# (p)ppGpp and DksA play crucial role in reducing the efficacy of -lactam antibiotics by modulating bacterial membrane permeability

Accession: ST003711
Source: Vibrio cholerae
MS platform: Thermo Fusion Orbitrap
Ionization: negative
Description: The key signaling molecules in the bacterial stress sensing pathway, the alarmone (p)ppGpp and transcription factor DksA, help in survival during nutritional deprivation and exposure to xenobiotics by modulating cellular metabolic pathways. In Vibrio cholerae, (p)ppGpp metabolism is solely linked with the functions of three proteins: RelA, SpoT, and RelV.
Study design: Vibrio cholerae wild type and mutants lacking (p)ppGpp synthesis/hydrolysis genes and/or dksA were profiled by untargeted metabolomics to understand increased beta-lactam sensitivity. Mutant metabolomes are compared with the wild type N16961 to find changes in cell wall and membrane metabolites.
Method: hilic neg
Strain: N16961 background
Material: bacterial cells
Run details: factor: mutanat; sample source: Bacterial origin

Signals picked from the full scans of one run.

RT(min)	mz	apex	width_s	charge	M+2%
14.60	284.987	5.2e3	23	-	-
14.60	624.746	5.1e3	14	-	-
14.63	141.056	5.3e3	56	-	-
14.66	75.009	3.5e4	334	-	-
14.69	98.967	5.2e4	10	-	-
14.69	134.047	3.6e4	33	-	-
14.69	274.958	8.6e3	277	-	-
14.69	180.840	6.5e3	87	-	-
14.72	92.928	1.6e4	220	-	-
14.72	111.045	5.1e3	16	-	-
14.77	115.040	4.1e4	40	-	-
14.80	173.082	5.6e3	37	-	-
14.86	134.944	6.6e3	51	-	-
14.86	272.838	4.8e3	30	-	-
14.89	108.902	4.8e4	26	-	-
14.89	134.047	3.9e4	23	-	-
14.89	662.767	4.9e3	130	-	-
14.92	294.903	4.8e4	702	-	-
14.92	123.028	7.2e3	42	-	-
14.92	375.249	6.0e3	40	-	-
14.95	143.978	6.6e3	42	-	-
14.98	426.794	5.1e3	58	-	-
14.98	132.020	4.9e3	49	-	-
15.01	177.092	5.1e3	173	-	-
15.07	98.967	5.1e4	40	-	-
15.10	254.968	1.8e4	696	-	-
15.10	568.890	6.3e3	121	-	-
15.12	136.941	5.3e3	61	-	-
15.15	89.024	5.4e4	7	-	-
15.15	123.009	5.5e3	89	-	-
15.15	102.957	4.9e3	139	-	-
15.18	101.024	4.9e4	37	-	-
15.18	127.001	3.7e4	9	-	-
15.18	129.056	3.6e4	150	-	-
15.21	183.103	5.2e3	143	-	-
15.24	388.913	6.4e3	273	-	-
15.27	89.024	5.3e4	10	-	-
15.27	394.878	9.3e3	102	-	-
15.27	203.030	7.7e3	67	-	-
15.30	157.087	2.8e4	12	-	-
